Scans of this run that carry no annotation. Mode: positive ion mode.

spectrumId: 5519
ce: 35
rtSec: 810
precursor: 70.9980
mz | I(rel)
50.058 | 368
54.249 | 341
56.363 | 387
56.965 | 999
60.510 | 301

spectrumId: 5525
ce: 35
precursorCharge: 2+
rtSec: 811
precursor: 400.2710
mz | I(rel)
86.096 | 236
125.000 | 112
163.015 | 125
173.532 | 49
173.540 | 49
184.073 | 69
198.968 | 31
199.148 | 31
271.650 | 34
313.205 | 76
314.209 | 37
321.210 | 188
322.213 | 49
324.002 | 43
327.222 | 34
331.216 | 122
337.205 | 87
338.208 | 111
339.220 | 999
340.224 | 272
341.198 | 46
351.221 | 33
352.223 | 39
353.236 | 265
354.239 | 88
357.231 | 74
371.246 | 53
400.268 | 62
419.255 | 81
420.259 | 50
478.329 | 985
479.333 | 432
480.335 | 160
481.336 | 32
504.344 | 107
674.403 | 31

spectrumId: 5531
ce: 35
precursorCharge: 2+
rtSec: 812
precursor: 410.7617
mz | I(rel)
91.054 | 68
163.015 | 33
319.194 | 44
320.258 | 133
343.194 | 300
344.197 | 302
345.201 | 48
412.321 | 999
412.393 | 45
478.329 | 154
479.332 | 209
480.335 | 50

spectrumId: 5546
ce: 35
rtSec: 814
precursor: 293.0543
mz | I(rel)
160.060 | 999
229.038 | 39
247.048 | 46
247.092 | 60
248.898 | 33
249.017 | 39
261.064 | 40
264.985 | 42

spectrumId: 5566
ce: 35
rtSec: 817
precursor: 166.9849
mz | I(rel)
166.978 | 91
166.985 | 680
167.033 | 119
167.070 | 999
167.079 | 138
167.106 | 422
167.118 | 151
167.143 | 220
170.980 | 157
173.536 | 197
174.079 | 68
189.238 | 72
215.121 | 88
217.578 | 77
254.554 | 84
338.538 | 104
450.210 | 94
725.874 | 96
939.590 | 99
1425.147 | 115
1589.283 | 101
1758.017 | 94
1779.348 | 138

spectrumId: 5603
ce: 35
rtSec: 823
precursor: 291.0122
mz | I(rel)
60.081 | 133
76.934 | 32
84.960 | 157
90.952 | 30
98.084 | 42
109.101 | 31
147.012 | 118
147.983 | 413
163.007 | 476
165.022 | 319
165.994 | 322
171.017 | 34
181.017 | 999
183.033 | 297
184.004 | 110
195.033 | 76
199.028 | 607
201.017 | 34
201.044 | 62
213.044 | 50
217.038 | 40
219.028 | 44
244.979 | 387
247.023 | 54
258.995 | 32
259.061 | 36
262.990 | 489
281.000 | 130

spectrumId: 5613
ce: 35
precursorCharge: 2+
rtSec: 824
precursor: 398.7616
mz | I(rel)
86.096 | 294
87.100 | 43
95.086 | 38
123.042 | 50
125.000 | 147
163.015 | 153
173.536 | 77
181.026 | 42
184.073 | 83
197.078 | 41
313.205 | 112
314.208 | 37
319.194 | 280
320.198 | 224
321.208 | 67
324.002 | 66
331.216 | 71
337.205 | 795
338.208 | 672
339.220 | 536
340.224 | 87
351.220 | 238
352.224 | 199
353.235 | 187
357.230 | 66
384.274 | 33
400.300 | 111
400.392 | 131
419.255 | 102
420.258 | 49
476.314 | 43
478.329 | 999
479.332 | 863
480.334 | 175
503.331 | 41
504.342 | 51

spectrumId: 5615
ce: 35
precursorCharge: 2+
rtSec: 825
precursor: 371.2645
mz | I(rel)
84.960 | 236
86.097 | 535
86.105 | 179
91.058 | 433
95.086 | 258
97.268 | 207
102.408 | 144
104.108 | 213
108.837 | 168
115.506 | 169
129.525 | 259
138.530 | 215
143.549 | 180
160.727 | 176
162.947 | 415
173.539 | 295
180.959 | 723
198.969 | 542
216.623 | 184
240.032 | 335
264.270 | 491
265.273 | 260
285.011 | 288
286.013 | 688
356.073 | 831
359.026 | 207
360.631 | 189
362.764 | 999
363.263 | 423
372.771 | 219
373.041 | 314
395.632 | 212
541.449 | 184

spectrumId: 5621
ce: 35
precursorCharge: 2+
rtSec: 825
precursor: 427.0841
mz | I(rel)
91.057 | 39
123.080 | 24
161.029 | 34
167.055 | 119
173.536 | 26
225.043 | 55
239.095 | 134
288.052 | 48
299.062 | 29
313.063 | 38
316.057 | 29
316.557 | 27
317.054 | 25
364.983 | 22
373.030 | 52
391.074 | 23
412.303 | 26
412.563 | 23
427.084 | 999
429.039 | 32
436.090 | 71
436.590 | 118
437.089 | 70
443.092 | 24
447.050 | 24
478.330 | 24
503.056 | 83
504.057 | 35
504.344 | 33
559.064 | 56
560.065 | 34
604.010 | 23
607.085 | 22
633.083 | 61
634.086 | 43
834.725 | 25

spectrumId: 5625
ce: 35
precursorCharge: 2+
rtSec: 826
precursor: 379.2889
mz | I(rel)
86.096 | 104
93.070 | 147
95.085 | 125
104.107 | 293
107.086 | 69
121.101 | 65
123.117 | 52
135.117 | 59
173.536 | 71
184.074 | 55
242.064 | 310
249.163 | 144
249.665 | 63
250.085 | 60
252.548 | 55
253.019 | 415
256.079 | 76
263.256 | 133
264.269 | 105
267.035 | 112
309.081 | 133
354.270 | 141
363.275 | 130
363.778 | 91
365.143 | 137
370.721 | 52
372.280 | 999
372.782 | 360
379.288 | 698
386.297 | 110
420.235 | 109
438.246 | 273
439.249 | 65
452.261 | 103
479.309 | 271
480.311 | 156

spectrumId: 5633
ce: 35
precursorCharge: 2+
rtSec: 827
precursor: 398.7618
mz | I(rel)
86.097 | 347
95.086 | 47
123.042 | 46
125.000 | 132
163.015 | 166
181.026 | 52
184.073 | 68
197.078 | 60
313.204 | 86
314.210 | 44
319.194 | 284
320.198 | 227
321.208 | 83
324.001 | 68
331.215 | 90
337.205 | 852
338.208 | 723
339.220 | 501
340.223 | 70
351.220 | 233
352.224 | 217
353.235 | 196
355.216 | 32
356.218 | 32
384.272 | 67
400.269 | 37
400.301 | 104
400.393 | 129
419.255 | 95
420.259 | 67
478.328 | 999
479.332 | 904
480.334 | 204
503.330 | 41
504.344 | 48

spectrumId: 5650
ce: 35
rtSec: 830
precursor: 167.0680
mz | I(rel)
56.965 | 92
57.935 | 300
58.943 | 892
70.980 | 241
75.946 | 406
76.954 | 628
84.960 | 165
85.941 | 31
88.954 | 105
88.991 | 442
92.949 | 57
93.956 | 112
94.964 | 118
103.006 | 190
104.948 | 999
106.964 | 626
107.001 | 272
118.964 | 44
120.943 | 243
120.980 | 30
121.017 | 304
122.959 | 52
134.959 | 50
138.954 | 133

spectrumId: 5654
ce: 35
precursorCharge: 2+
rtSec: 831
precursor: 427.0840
mz | I(rel)
91.057 | 34
149.044 | 89
161.029 | 57
167.055 | 28
173.531 | 30
173.539 | 49
221.084 | 46
225.043 | 49
227.049 | 31
239.094 | 51
279.046 | 31
281.135 | 21
288.052 | 49
299.011 | 21
303.487 | 22
316.056 | 30
316.556 | 31
319.194 | 25
324.325 | 22
355.019 | 63
390.074 | 22
390.574 | 24
411.027 | 21
427.083 | 999
429.038 | 55
485.046 | 78
486.042 | 23
503.056 | 46
504.060 | 31
559.064 | 72
560.064 | 55
633.082 | 47
634.083 | 41
769.155 | 23

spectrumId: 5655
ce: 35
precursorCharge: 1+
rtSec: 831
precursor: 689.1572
mz | I(rel)
689.157 | 999

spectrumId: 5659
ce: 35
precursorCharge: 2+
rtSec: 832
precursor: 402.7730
mz | I(rel)
95.086 | 39
104.107 | 53
123.080 | 42
124.999 | 45
163.015 | 99
173.534 | 55
180.957 | 31
184.073 | 48
198.967 | 35
237.651 | 33
264.268 | 42
321.228 | 31
327.194 | 37
327.217 | 999
328.219 | 490
329.215 | 108
343.194 | 151
343.269 | 199
343.469 | 36
344.199 | 42
345.229 | 46
345.977 | 120
361.279 | 136
362.259 | 153
362.759 | 45
371.264 | 472
371.766 | 95
375.295 | 32
389.966 | 33
419.255 | 80
420.260 | 35
462.335 | 34
478.329 | 757
479.332 | 251
504.343 | 38
797.911 | 31

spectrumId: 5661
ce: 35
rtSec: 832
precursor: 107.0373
mz | I(rel)
70.065 | 462
74.931 | 843
79.054 | 319
79.963 | 258
88.076 | 554
91.054 | 999
95.049 | 599

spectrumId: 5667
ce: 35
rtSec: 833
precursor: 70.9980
mz | I(rel)
50.866 | 193
54.286 | 185
56.965 | 999
56.966 | 279
60.600 | 234
62.096 | 215
68.848 | 254
68.999 | 237

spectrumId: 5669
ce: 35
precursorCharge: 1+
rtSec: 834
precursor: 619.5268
mz | I(rel)
619.527 | 999

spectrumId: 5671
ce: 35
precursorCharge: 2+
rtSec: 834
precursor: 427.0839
mz | I(rel)
91.057 | 34
123.042 | 19
123.080 | 31
149.045 | 73
161.029 | 42
167.056 | 28
173.536 | 40
221.035 | 21
221.084 | 48
223.094 | 22
225.043 | 55
239.094 | 22
244.120 | 20
279.046 | 43
279.548 | 29
281.136 | 21
288.053 | 30
288.552 | 25
295.051 | 28
316.056 | 37
316.555 | 26
317.055 | 30
319.194 | 22
353.065 | 30
355.019 | 35
390.073 | 29
412.302 | 23
427.084 | 999
429.037 | 68
436.086 | 22
485.045 | 72
486.047 | 42
503.055 | 28
559.064 | 67
633.083 | 47
634.082 | 24

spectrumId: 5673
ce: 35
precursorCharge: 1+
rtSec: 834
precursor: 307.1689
mz | I(rel)
60.081 | 999
61.078 | 36
61.084 | 248
183.050 | 35
184.052 | 131
198.067 | 67
201.061 | 34
202.062 | 110
216.078 | 37
248.014 | 69
262.028 | 45
280.040 | 66

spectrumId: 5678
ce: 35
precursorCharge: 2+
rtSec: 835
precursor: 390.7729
mz | I(rel)
86.096 | 194
95.086 | 39
125.000 | 68
140.543 | 43
149.023 | 972
152.249 | 34
155.415 | 32
163.015 | 81
167.034 | 107
181.026 | 40
184.073 | 45
190.335 | 37
190.963 | 35
231.050 | 37
266.981 | 51
293.972 | 44
295.193 | 61
303.217 | 628
303.991 | 57
304.219 | 279
305.214 | 69
312.960 | 61
313.205 | 69
315.007 | 38
321.227 | 799
321.965 | 48
322.230 | 250
324.082 | 35
335.244 | 48
346.987 | 58
358.996 | 50
403.388 | 37
419.255 | 89
445.896 | 36
478.329 | 999
479.332 | 326

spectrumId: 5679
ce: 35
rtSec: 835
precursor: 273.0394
mz | I(rel)
56.965 | 999
60.081 | 543
68.004 | 275
79.054 | 287
84.960 | 941
93.070 | 424
95.086 | 677
109.065 | 396
121.101 | 465
123.081 | 483
137.096 | 345
139.006 | 459
139.112 | 534
150.007 | 264
157.017 | 362
171.032 | 429
176.030 | 332
229.050 | 420
230.137 | 326

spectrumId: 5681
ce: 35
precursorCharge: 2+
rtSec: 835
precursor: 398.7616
mz | I(rel)
86.097 | 290
87.100 | 37
123.042 | 39
125.000 | 140
163.016 | 148
181.026 | 42
184.073 | 66
197.078 | 52
216.979 | 39
313.205 | 94
314.209 | 82
319.194 | 342
320.198 | 253
321.210 | 75
324.002 | 61
331.215 | 81
332.218 | 36
337.205 | 869
338.208 | 739
339.220 | 377
340.224 | 62
351.220 | 284
352.224 | 226
353.235 | 98
357.230 | 44
368.388 | 42
384.272 | 62
400.300 | 120
400.392 | 142
419.256 | 98
420.259 | 71
478.329 | 958
479.332 | 999
480.335 | 242
503.333 | 64
504.344 | 55

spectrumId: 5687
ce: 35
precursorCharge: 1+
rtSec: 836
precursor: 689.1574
mz | I(rel)
86.096 | 232
91.057 | 189
164.890 | 96
184.073 | 317
231.228 | 95
304.940 | 103
357.067 | 103
361.026 | 109
362.026 | 117
363.024 | 145
431.086 | 127
432.087 | 129
433.084 | 349
502.330 | 125
675.137 | 520
689.156 | 999

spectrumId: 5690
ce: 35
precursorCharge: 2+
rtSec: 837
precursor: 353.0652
mz | I(rel)
91.058 | 59
149.046 | 56
181.018 | 53
197.080 | 32
207.992 | 58
209.080 | 35
236.023 | 51
244.981 | 49
262.991 | 109
277.008 | 47
281.002 | 39
289.054 | 38
317.057 | 96
317.558 | 66
354.567 | 999
355.066 | 403
355.137 | 34
355.175 | 216
355.211 | 48

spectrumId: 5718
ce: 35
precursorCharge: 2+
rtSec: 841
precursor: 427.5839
mz | I(rel)
91.057 | 31
101.060 | 18
111.044 | 20
123.042 | 19
123.080 | 32
149.044 | 50
161.029 | 63
164.196 | 18
167.055 | 35
173.531 | 40
173.540 | 40
174.154 | 18
184.131 | 19
197.078 | 30
205.574 | 17
210.639 | 23
221.084 | 54
225.043 | 40
238.601 | 19
239.095 | 25
281.136 | 22
288.051 | 30
288.552 | 42
316.556 | 28
346.538 | 22
353.063 | 34
355.019 | 38
427.584 | 999
485.045 | 40
486.048 | 31
503.058 | 32
504.343 | 29
559.062 | 44
572.801 | 25
633.084 | 35
634.084 | 25

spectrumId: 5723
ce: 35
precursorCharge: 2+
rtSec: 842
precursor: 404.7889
mz | I(rel)
125.000 | 123
163.016 | 101
173.538 | 99
184.073 | 78
279.003 | 91
291.975 | 108
292.982 | 106
295.195 | 113
298.983 | 114
300.979 | 294
303.218 | 765
304.220 | 192
307.987 | 233
312.956 | 117
312.978 | 105
313.206 | 216
316.992 | 87
321.228 | 981
321.983 | 117
322.230 | 222
328.992 | 189
330.965 | 315
330.987 | 101
335.981 | 100
337.997 | 74
342.989 | 217
345.209 | 125
349.997 | 92
359.026 | 185
362.283 | 90
368.008 | 72
447.288 | 100
478.329 | 126
479.333 | 78
506.362 | 999
507.366 | 240

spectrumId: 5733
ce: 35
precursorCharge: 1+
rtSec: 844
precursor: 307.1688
mz | I(rel)
60.081 | 999
61.078 | 32
61.084 | 209
84.960 | 39
183.050 | 36
184.052 | 178
198.067 | 79
201.061 | 44
202.062 | 121
216.078 | 42
248.014 | 77
262.029 | 49
280.041 | 95

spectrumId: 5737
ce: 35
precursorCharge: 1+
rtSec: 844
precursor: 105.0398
mz | I(rel)
74.931 | 999
88.076 | 901
91.055 | 567
95.049 | 502

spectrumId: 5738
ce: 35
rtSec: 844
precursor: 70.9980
mz | I(rel)
52.968 | 301
56.203 | 307
56.965 | 999
62.478 | 284
63.013 | 237
65.593 | 329

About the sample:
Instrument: Thermo Orbitrap ID-X tribrid
This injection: run type: pooled QC; chromatography: Reversed phase; Thermo Accucore C18 (100 2.1mm, 2.6um); material: Blood (plasma)
Title: Metabolomics of COVID patients
